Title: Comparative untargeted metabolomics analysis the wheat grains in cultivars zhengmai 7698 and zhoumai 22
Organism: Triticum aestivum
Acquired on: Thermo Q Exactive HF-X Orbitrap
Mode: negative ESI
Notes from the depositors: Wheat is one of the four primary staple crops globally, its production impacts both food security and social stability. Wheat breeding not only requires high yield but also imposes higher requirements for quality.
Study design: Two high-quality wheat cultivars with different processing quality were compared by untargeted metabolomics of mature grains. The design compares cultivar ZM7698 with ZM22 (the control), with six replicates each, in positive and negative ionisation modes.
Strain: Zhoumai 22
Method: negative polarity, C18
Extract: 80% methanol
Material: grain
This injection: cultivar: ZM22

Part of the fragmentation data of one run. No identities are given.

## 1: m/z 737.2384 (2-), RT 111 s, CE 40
221.6155 : 100
301.0065 : 89
737.2407 : 73
221.5936 : 62
300.9458 : 53
656.0787 : 49
159.0884 : 47
950.4996 : 45
483.6207 : 45
1454.1840 : 45

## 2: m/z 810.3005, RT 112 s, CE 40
216.9110 : 100
300.9753 : 26
301.0103 : 20
590.9099 : 13
505.4743 : 13
75.8940 : 12
80.1116 : 11

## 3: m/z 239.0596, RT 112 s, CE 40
214.7629 : 100
136.9919 : 39
239.0624 : 32
74.9903 : 23
78.9582 : 18
96.9593 : 16
58.9952 : 14
154.9964 : 14
135.9842 : 13
221.0675 : 12

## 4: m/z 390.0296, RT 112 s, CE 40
344.0243 : 100
214.7605 : 78
298.0383 : 28
310.0391 : 26
390.0318 : 20
300.9782 : 20
183.9936 : 20
214.7963 : 19
97.8582 : 18
347.9541 : 17

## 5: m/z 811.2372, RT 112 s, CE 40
300.9839 : 100
219.2566 : 96
219.2337 : 81
709.9091 : 39
301.0349 : 38
266.1258 : 36
382.1068 : 33
91.9231 : 32
403.6999 : 32
71.9544 : 32

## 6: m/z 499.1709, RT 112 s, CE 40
499.1770 : 100
300.9935 : 60
445.1892 : 54
271.0408 : 32
454.1252 : 27
237.9207 : 27
72.9475 : 26

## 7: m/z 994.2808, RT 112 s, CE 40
300.9811 : 100
712.2798 : 23
301.0219 : 12
109.1323 : 11

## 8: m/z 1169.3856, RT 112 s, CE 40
301.0098 : 100
300.9672 : 54
709.8527 : 35
429.0244 : 25
158.1791 : 23

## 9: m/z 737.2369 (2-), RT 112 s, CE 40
737.2316 : 100
300.9985 : 92
221.6073 : 68
221.6291 : 40
1233.1816 : 39
234.5863 : 35
355.4897 : 35
185.4028 : 35
594.9761 : 34
176.1094 : 32

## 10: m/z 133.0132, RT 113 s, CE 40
93.6099 : 100
103.2401 : 87
62.6267 : 79

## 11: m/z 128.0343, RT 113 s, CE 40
62.3640 : 100
128.0342 : 78
97.8476 : 70
118.3091 : 67
94.3017 : 65
92.9222 : 64

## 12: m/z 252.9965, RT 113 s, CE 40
115.0026 : 100
133.0131 : 41
71.0126 : 27
114.9865 : 14
252.9964 : 13
96.9600 : 11
136.9854 : 7
114.9517 : 4
136.9735 : 4
180.9626 : 4

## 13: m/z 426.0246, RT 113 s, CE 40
96.9591 : 100
78.9578 : 83
301.0034 : 81
306.0766 : 78
426.0228 : 64
158.9262 : 49
328.0602 : 43
134.0473 : 33
143.0461 : 26
300.9621 : 26

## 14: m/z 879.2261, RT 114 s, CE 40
300.9738 : 100
301.0163 : 54
724.1760 : 34
870.1689 : 33
553.8875 : 28

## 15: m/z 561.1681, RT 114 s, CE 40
96.9601 : 100
96.9692 : 54
300.9811 : 53
301.0244 : 25
155.1908 : 24

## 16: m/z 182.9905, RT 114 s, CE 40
115.0026 : 100
71.0126 : 34
168.0058 : 6
124.0155 : 4
137.0209 : 4
139.0596 : 2
94.9167 : 2
136.9860 : 2
138.9064 : 1
129.0045 : 1

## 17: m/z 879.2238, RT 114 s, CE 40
217.8367 : 100
300.9796 : 20
69.8891 : 17
561.8814 : 16
399.3261 : 15
142.0861 : 15
168.9813 : 14
69.8941 : 13

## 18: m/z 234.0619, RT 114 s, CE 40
128.0355 : 100
234.0635 : 93
216.0544 : 92
103.9196 : 83

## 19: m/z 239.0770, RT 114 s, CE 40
136.9906 : 100
74.9904 : 84
58.9952 : 51
78.9583 : 48
166.9112 : 42
130.9923 : 37
96.9595 : 36
72.9928 : 27
151.0441 : 22
83.9591 : 20

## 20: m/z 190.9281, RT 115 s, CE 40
111.0076 : 100
87.0076 : 37
85.0283 : 21
129.0183 : 7
57.0333 : 4
173.0085 : 4
102.9475 : 3
67.0177 : 2
130.9973 : 2
146.9381 : 1

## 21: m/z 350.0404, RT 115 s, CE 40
350.0400 : 100
300.9841 : 73
304.0571 : 48
181.9906 : 47
128.0357 : 38
160.0080 : 31
316.0561 : 19
167.0444 : 18
112.9102 : 15
158.8999 : 14

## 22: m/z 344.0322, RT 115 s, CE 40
344.0322 : 100
217.1451 : 38
128.0341 : 26
310.0440 : 12
300.9774 : 12
254.0566 : 11
237.0311 : 11
183.0186 : 11
197.0348 : 10
266.0568 : 9

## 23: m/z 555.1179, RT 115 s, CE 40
300.9850 : 100
213.0043 : 70
87.0085 : 57
127.0014 : 23
168.9010 : 18

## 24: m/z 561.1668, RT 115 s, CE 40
300.9787 : 100
561.1744 : 50
96.9593 : 35
179.9325 : 21
394.8003 : 21
161.9322 : 20
239.8687 : 19
125.8533 : 19

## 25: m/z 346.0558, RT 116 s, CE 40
78.9578 : 100
346.0564 : 72
96.9684 : 31
134.0461 : 20
214.1180 : 16
214.1440 : 11
301.0042 : 6
211.0022 : 5
150.9797 : 4
300.9647 : 4

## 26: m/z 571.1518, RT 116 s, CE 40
503.1699 : 100
301.0009 : 60
59.0129 : 36
300.9686 : 35
87.0074 : 33
331.1901 : 32
89.0238 : 30
179.0573 : 29
77.9383 : 28
521.6163 : 27

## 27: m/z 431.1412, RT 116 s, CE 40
89.0233 : 100
217.8394 : 90
341.1114 : 30
301.0099 : 24
300.9755 : 22
148.9106 : 18
402.9528 : 18
191.0215 : 17
133.1161 : 14
53.9928 : 13

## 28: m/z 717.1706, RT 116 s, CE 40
214.8449 : 100
300.9700 : 16
301.0073 : 13
456.6731 : 8
421.9173 : 8
235.2399 : 8
173.0941 : 7

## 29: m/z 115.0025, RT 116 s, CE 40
100.0153 : 100
71.0132 : 92
62.3950 : 85
112.9808 : 75
66.3599 : 73

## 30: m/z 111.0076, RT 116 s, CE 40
62.3849 : 100
111.0077 : 61
66.1725 : 55
69.3806 : 50

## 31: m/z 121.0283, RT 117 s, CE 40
121.0283 : 100
62.4176 : 8
82.2337 : 7
70.0635 : 6
50.6137 : 6
65.1764 : 5
76.0211 : 5
52.8737 : 5

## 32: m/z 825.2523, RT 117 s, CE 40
217.2388 : 100
300.9919 : 36
801.0993 : 19
455.7656 : 16
116.8592 : 16

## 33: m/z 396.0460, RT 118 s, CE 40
350.0396 : 100
328.0589 : 60
219.2490 : 35
360.0027 : 34
230.9557 : 30
219.2696 : 25
219.2274 : 19
128.0353 : 17
300.9800 : 17
160.0081 : 15

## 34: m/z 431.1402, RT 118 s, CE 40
300.9809 : 100
89.0240 : 54
148.9102 : 26
341.1119 : 21
385.1393 : 15
212.7557 : 14

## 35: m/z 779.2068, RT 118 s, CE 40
300.9915 : 100
216.0378 : 29
488.7520 : 26
211.7726 : 22

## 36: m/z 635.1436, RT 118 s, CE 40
300.9959 : 100
328.0615 : 26
486.3035 : 18
594.8989 : 17
465.9481 : 17
86.0805 : 14

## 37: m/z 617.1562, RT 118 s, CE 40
216.5382 : 100
300.9995 : 31
499.4118 : 12
165.0369 : 10
134.5560 : 10
59.7746 : 10
73.5794 : 10
128.7939 : 9

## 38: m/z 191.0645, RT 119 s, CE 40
111.0075 : 100
87.0075 : 38
85.0283 : 22
129.0182 : 7
57.0333 : 4
173.0083 : 4
102.9475 : 2
67.0176 : 2
130.9975 : 2

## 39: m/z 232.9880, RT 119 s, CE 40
232.9875 : 100
145.0077 : 86
215.1749 : 64
188.9979 : 57
96.9595 : 11
214.9151 : 10
161.0039 : 9
188.9498 : 8
96.9686 : 8
158.9392 : 8

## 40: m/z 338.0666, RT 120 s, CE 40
215.2518 : 100
301.0049 : 28
128.0350 : 15
250.7894 : 11

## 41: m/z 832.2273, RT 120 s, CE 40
300.9866 : 100
314.3899 : 41
308.9552 : 34
281.9970 : 31
473.8419 : 30
146.0070 : 30
749.6672 : 30

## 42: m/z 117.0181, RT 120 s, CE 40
62.4016 : 100
73.0285 : 83
57.7040 : 78
54.8932 : 73
65.1453 : 71
85.7450 : 67
83.5565 : 65
111.2395 : 64

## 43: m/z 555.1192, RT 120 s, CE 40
213.0049 : 100
87.0085 : 90
300.9808 : 52
301.0150 : 34
255.9807 : 32
55.9978 : 32
140.0271 : 31
277.9471 : 30
463.3420 : 29

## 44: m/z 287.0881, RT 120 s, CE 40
147.0306 : 100
241.0862 : 97
170.9628 : 47
164.0293 : 42
113.0737 : 36
169.0142 : 36
233.9406 : 34
65.9754 : 34
235.1397 : 32

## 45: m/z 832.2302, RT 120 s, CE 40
213.6740 : 100
300.9874 : 29
62.4481 : 9
62.4451 : 9
213.6992 : 8
84.0477 : 7
489.8535 : 7
189.3899 : 7
306.4392 : 6
187.2942 : 6

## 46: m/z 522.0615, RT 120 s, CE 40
301.0022 : 100
330.0406 : 77
191.0203 : 65
227.0277 : 61
169.2184 : 53
77.9408 : 44

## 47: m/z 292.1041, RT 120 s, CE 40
130.0881 : 100
216.2547 : 88
216.2135 : 51
222.1460 : 30
289.0072 : 28
292.1053 : 27
57.9897 : 26
191.8723 : 26
64.9544 : 24

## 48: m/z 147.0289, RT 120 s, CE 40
62.3974 : 100
98.9661 : 49
56.3016 : 47

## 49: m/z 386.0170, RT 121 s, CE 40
328.0641 : 100
350.0445 : 48
64.9538 : 23

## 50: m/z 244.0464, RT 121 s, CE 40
128.0355 : 100
110.0248 : 99
111.0279 : 88
201.0619 : 71
96.0084 : 62
168.9952 : 41
60.0569 : 41

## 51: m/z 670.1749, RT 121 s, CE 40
221.6077 : 100
301.0140 : 87
300.9704 : 77
221.6295 : 76
62.5644 : 46

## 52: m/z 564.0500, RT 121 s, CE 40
301.0078 : 100
564.0550 : 71
300.9668 : 50
460.0406 : 49
172.8283 : 35
350.0424 : 33
112.9302 : 32

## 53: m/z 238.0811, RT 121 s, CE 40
238.0813 : 100
150.0176 : 29
128.0351 : 25
192.0650 : 24
84.0738 : 15
56.0391 : 14

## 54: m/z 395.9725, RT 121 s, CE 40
350.0422 : 100
328.0578 : 60
230.9547 : 24
300.9819 : 24
360.0002 : 19
330.0397 : 16
304.0571 : 15
167.0443 : 15
181.9905 : 15
205.7723 : 13

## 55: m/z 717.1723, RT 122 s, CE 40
215.8532 : 100
300.9860 : 35
215.8789 : 25
244.8633 : 16
422.1596 : 12

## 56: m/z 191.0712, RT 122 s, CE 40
111.0076 : 100
87.0075 : 37
85.0283 : 22
129.0181 : 7
57.0333 : 4
173.0085 : 3
67.0177 : 2
102.9475 : 2
130.9973 : 2
154.9982 : 1

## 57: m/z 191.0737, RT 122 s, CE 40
111.0076 : 100
87.0076 : 40
85.0283 : 21
129.0183 : 7
57.0334 : 5
173.0083 : 3
67.0177 : 2
102.9476 : 2
130.9976 : 2

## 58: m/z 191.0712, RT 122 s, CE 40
111.0076 : 100
87.0075 : 38
85.0283 : 22
129.0182 : 8
57.0334 : 4
173.0083 : 4
67.0177 : 2
102.9477 : 2
130.9975 : 2

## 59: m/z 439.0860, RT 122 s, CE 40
96.9590 : 100
96.9684 : 89
300.9968 : 42
78.9586 : 35
103.9181 : 11

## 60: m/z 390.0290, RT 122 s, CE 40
344.0239 : 100
310.0355 : 38
298.0400 : 36
183.9936 : 24
300.9921 : 20
390.0341 : 19
241.0154 : 14
238.9638 : 13
208.9897 : 10
337.2516 : 10

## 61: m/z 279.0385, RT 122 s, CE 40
213.5750 : 100
243.0646 : 13
117.0195 : 10
62.4523 : 9
128.0355 : 8
62.4490 : 6
265.6918 : 6
118.6039 : 5
96.2916 : 5

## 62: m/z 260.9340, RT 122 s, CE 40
181.0496 : 100
216.9940 : 100
126.9490 : 88
129.0142 : 69
173.0042 : 69
170.9400 : 59
214.9303 : 41
163.0401 : 36
119.0502 : 34
189.0002 : 27

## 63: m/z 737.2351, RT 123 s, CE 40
301.0075 : 100
300.9583 : 66
224.1304 : 60
709.2747 : 58
435.6620 : 56

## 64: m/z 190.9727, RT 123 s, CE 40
111.0076 : 100
87.0076 : 36
85.0283 : 21
129.0182 : 7
57.0334 : 4
173.0084 : 3
67.0176 : 2
102.9478 : 2
130.9977 : 2

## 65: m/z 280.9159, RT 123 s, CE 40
87.0076 : 100
213.0011 : 54
176.9772 : 51
127.0017 : 46
176.9040 : 31
194.9900 : 24
234.9848 : 21
126.9893 : 20
86.9696 : 17
151.0026 : 15

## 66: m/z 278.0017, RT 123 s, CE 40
215.1036 : 100
116.0706 : 67
278.0058 : 29
215.0782 : 19
243.8610 : 10
226.2798 : 9
87.0318 : 9

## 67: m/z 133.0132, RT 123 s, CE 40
94.4233 : 100
93.9788 : 86

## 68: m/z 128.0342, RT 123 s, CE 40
58.9962 : 100
51.3462 : 98
73.6953 : 94

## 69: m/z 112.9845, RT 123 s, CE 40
94.5273 : 100
62.2251 : 98
50.0337 : 92
58.3704 : 90
69.4587 : 84
53.2282 : 82

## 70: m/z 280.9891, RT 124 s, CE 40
87.0076 : 100
213.0012 : 56
176.9775 : 50
127.0016 : 41
280.9895 : 39
176.9037 : 24
234.9834 : 21
151.0007 : 17
194.9905 : 16
126.9891 : 15

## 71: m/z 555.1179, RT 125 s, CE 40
87.0082 : 100
213.0042 : 96
301.0011 : 47
457.3840 : 26
345.3564 : 25

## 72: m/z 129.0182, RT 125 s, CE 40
85.0286 : 100
129.0182 : 72
101.0241 : 32
73.9716 : 17

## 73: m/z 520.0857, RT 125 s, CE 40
191.0213 : 100
300.9963 : 77
111.0086 : 66
328.0629 : 42
180.9939 : 25
228.9747 : 22
195.1997 : 22

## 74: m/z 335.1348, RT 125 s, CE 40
335.1351 : 100
219.2453 : 17
219.2670 : 16
59.0128 : 15
300.9821 : 12
71.0130 : 12
89.0236 : 9
155.0719 : 8
253.2764 : 7
189.7818 : 7

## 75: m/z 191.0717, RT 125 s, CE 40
111.0076 : 100
87.0076 : 38
85.0283 : 21
129.0182 : 7
57.0334 : 4
173.0082 : 4
67.0177 : 2
102.9476 : 2
130.9975 : 1

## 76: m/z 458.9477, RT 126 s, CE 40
300.9881 : 100
354.9422 : 44
158.9395 : 35
117.0185 : 27
156.9587 : 24
214.8316 : 18
333.3422 : 17
105.8479 : 16

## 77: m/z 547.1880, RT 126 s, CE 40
547.1962 : 100
301.0043 : 50
151.0615 : 49
374.6525 : 37
172.1396 : 37

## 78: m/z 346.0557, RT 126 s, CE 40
78.9578 : 100
346.0564 : 79
215.8946 : 67
96.9696 : 21
134.0478 : 19
300.9730 : 14
301.0086 : 11
211.0027 : 10
107.0374 : 8
296.3275 : 8

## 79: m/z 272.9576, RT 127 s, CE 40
87.0080 : 100
272.9613 : 91
186.9579 : 74
184.9775 : 69
168.9469 : 68
227.0685 : 65
133.0137 : 65
213.0018 : 64
189.9668 : 54
146.9656 : 54

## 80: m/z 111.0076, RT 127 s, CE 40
62.3915 : 100
111.0087 : 88
87.4169 : 68

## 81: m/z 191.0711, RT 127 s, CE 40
111.0076 : 100
87.0076 : 37
85.0283 : 21
129.0182 : 7
57.0334 : 4
173.0083 : 4
67.0176 : 2
130.9977 : 1
102.9477 : 1

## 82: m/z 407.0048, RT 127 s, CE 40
215.8828 : 100
198.9831 : 79
232.9884 : 74
215.9092 : 57
111.0088 : 40
191.0208 : 39
300.9953 : 35
302.9972 : 33
407.0100 : 32
189.0002 : 25

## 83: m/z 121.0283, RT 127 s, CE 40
121.0284 : 100
62.4182 : 12
115.9406 : 6

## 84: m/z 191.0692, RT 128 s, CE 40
111.0076 : 100
87.0076 : 38
85.0283 : 21
129.0182 : 7
57.0334 : 4
173.0085 : 4
67.0176 : 2
130.9976 : 2
102.9473 : 1

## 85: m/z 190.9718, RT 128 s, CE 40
111.0076 : 100
87.0075 : 39
85.0283 : 22
129.0182 : 7
57.0334 : 4
173.0085 : 4
67.0176 : 2
130.9973 : 2

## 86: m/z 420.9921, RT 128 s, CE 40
142.9653 : 100
191.0197 : 73
300.9780 : 64
230.9816 : 63
111.0091 : 43
316.9865 : 40
184.9787 : 39
272.9972 : 35
160.9779 : 34
87.0083 : 32

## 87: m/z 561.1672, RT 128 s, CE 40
300.9941 : 100
561.1693 : 59
407.0998 : 11
111.8719 : 10

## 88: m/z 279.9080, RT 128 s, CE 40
122.8943 : 100
219.2570 : 67
219.2367 : 47
103.9196 : 33
219.2781 : 33
190.9678 : 26
203.2088 : 25

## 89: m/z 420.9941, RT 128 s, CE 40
142.9653 : 100
217.1372 : 97
191.0189 : 83
230.9854 : 53
111.0087 : 48
316.9861 : 39
420.9995 : 39
217.1625 : 38
272.9949 : 37
184.9782 : 34

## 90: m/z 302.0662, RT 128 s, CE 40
213.9930 : 100
214.0178 : 19
242.0829 : 10

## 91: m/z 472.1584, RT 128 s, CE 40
214.0021 : 100
213.9627 : 65
300.9972 : 58
472.1612 : 27
214.0427 : 23
58.0202 : 20
181.2149 : 17

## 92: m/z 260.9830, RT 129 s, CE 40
213.9313 : 100
216.9935 : 54
260.9814 : 45
173.0028 : 40
129.0139 : 28
181.0522 : 25
135.0450 : 12
119.0497 : 11
126.9485 : 10
219.2503 : 7

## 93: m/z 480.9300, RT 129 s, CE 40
215.2091 : 100
300.9966 : 29
376.9229 : 16
480.9369 : 15
250.9290 : 10
326.9654 : 10
110.9343 : 9
67.0026 : 7

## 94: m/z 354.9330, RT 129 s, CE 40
215.1554 : 100
215.1823 : 89
250.9262 : 66
354.9377 : 53
300.9810 : 31
301.0150 : 20
228.9947 : 19
255.9687 : 18
194.9796 : 18
64.0827 : 17

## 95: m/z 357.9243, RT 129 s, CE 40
301.0052 : 100
300.9696 : 71
128.0346 : 52
183.9919 : 50
290.2608 : 46
199.9432 : 46
59.0127 : 46
254.0045 : 43

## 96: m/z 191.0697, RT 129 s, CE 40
111.0077 : 100
87.0076 : 36
85.0284 : 20
129.0184 : 7
57.0334 : 4
173.0086 : 4
67.0178 : 2
130.9979 : 1
102.9476 : 1

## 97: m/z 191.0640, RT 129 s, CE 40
111.0076 : 100
87.0075 : 38
85.0283 : 22
129.0182 : 7
57.0334 : 5
173.0084 : 4
67.0177 : 2
130.9974 : 2
102.9475 : 1

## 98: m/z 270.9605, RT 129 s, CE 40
215.9327 : 100
87.0074 : 79
184.9592 : 71
166.9485 : 71
270.9588 : 52
193.0609 : 45
213.0034 : 15
208.9601 : 15
127.0010 : 14
151.0027 : 13

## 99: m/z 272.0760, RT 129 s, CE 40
128.0343 : 100
204.0895 : 91
143.0466 : 78
95.8868 : 20
113.9595 : 20

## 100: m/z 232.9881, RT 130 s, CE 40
232.9879 : 100
145.0077 : 82
188.9982 : 67
214.9302 : 24
214.9039 : 12
161.0054 : 9
96.9694 : 6
96.9602 : 4
205.0039 : 4
157.8764 : 3

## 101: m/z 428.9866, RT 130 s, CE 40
214.2438 : 100
301.0002 : 36
214.2178 : 34
232.9906 : 26
410.9797 : 24
338.9944 : 21
111.0084 : 15
188.9988 : 15
172.9804 : 10
197.0038 : 10

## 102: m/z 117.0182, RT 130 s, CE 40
62.4278 : 100
52.2495 : 57
55.8543 : 48
84.3253 : 45
74.4547 : 44
68.2748 : 43
67.2104 : 43

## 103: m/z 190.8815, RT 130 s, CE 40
111.0076 : 100
87.0076 : 37
85.0283 : 21
129.0183 : 7
57.0334 : 4
173.0086 : 4
67.0177 : 2
130.9974 : 1

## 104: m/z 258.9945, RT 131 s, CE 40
191.0192 : 100
111.0076 : 83
87.0076 : 44
214.1711 : 22
214.1974 : 17
213.0013 : 15
85.0283 : 15
146.9396 : 12
154.9825 : 11
102.9488 : 11

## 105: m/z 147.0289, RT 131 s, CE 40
62.3959 : 100
105.1237 : 77
80.5254 : 65
89.4391 : 64

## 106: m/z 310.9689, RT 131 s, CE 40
191.0190 : 100
111.0076 : 78
87.0075 : 23
85.0282 : 15
310.9662 : 13
248.9651 : 11
243.0652 : 7
300.9878 : 5
129.0193 : 4
110.0243 : 4

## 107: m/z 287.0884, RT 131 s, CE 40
87.0082 : 100
241.0864 : 91
100.9255 : 60
176.0577 : 39
102.0935 : 36
182.9242 : 34

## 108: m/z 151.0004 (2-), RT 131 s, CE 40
89.0232 : 100
101.0232 : 90
71.0127 : 80
108.0192 : 74
136.0155 : 67
59.0126 : 65
107.0490 : 25
300.9935 : 24
123.0446 : 22
106.9921 : 21

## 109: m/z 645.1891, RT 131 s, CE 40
213.9995 : 100
300.9842 : 26
173.0605 : 7
346.3843 : 6
244.8801 : 6

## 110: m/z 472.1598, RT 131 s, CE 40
213.9959 : 100
300.9941 : 59
213.9580 : 37
472.1586 : 35
214.0361 : 25
120.0100 : 20
213.9203 : 20
83.8961 : 17

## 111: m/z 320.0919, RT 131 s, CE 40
219.2525 : 100
219.2725 : 85
300.9988 : 65
215.7540 : 64
233.0221 : 49
219.2323 : 47
125.1473 : 44
299.9423 : 37
289.8460 : 33

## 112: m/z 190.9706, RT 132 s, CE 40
111.0076 : 100
87.0076 : 39
85.0283 : 22
129.0182 : 7
57.0334 : 5
173.0083 : 4
67.0177 : 2
130.9972 : 1

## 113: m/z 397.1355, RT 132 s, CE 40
215.9297 : 100
397.1412 : 38
300.9774 : 22
191.0208 : 16
87.0083 : 14
301.0118 : 13
84.0594 : 11

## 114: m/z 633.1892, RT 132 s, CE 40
301.0021 : 100
357.6683 : 58
300.9580 : 51
314.9018 : 47
384.4106 : 46
112.0426 : 45

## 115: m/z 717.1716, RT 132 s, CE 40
301.0100 : 100
300.9697 : 73
512.7633 : 59
625.4207 : 57
198.0076 : 56
323.0045 : 54
77.0064 : 53
75.0597 : 52
142.9698 : 52
177.0157 : 50

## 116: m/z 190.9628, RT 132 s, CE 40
111.0076 : 100
87.0076 : 37
85.0283 : 21
129.0183 : 7
57.0334 : 4
173.0084 : 4
67.0177 : 2
130.9975 : 1

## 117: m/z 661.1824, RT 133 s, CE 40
214.1888 : 100
300.9931 : 35
214.1637 : 17
102.1173 : 9
369.0923 : 8
308.1460 : 7
83.9938 : 6

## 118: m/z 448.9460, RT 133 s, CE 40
214.2348 : 100
344.9814 : 93
240.9705 : 71
87.0076 : 39
111.0074 : 35
300.9956 : 33
148.9841 : 27
234.9857 : 22
218.9902 : 20
230.9890 : 18
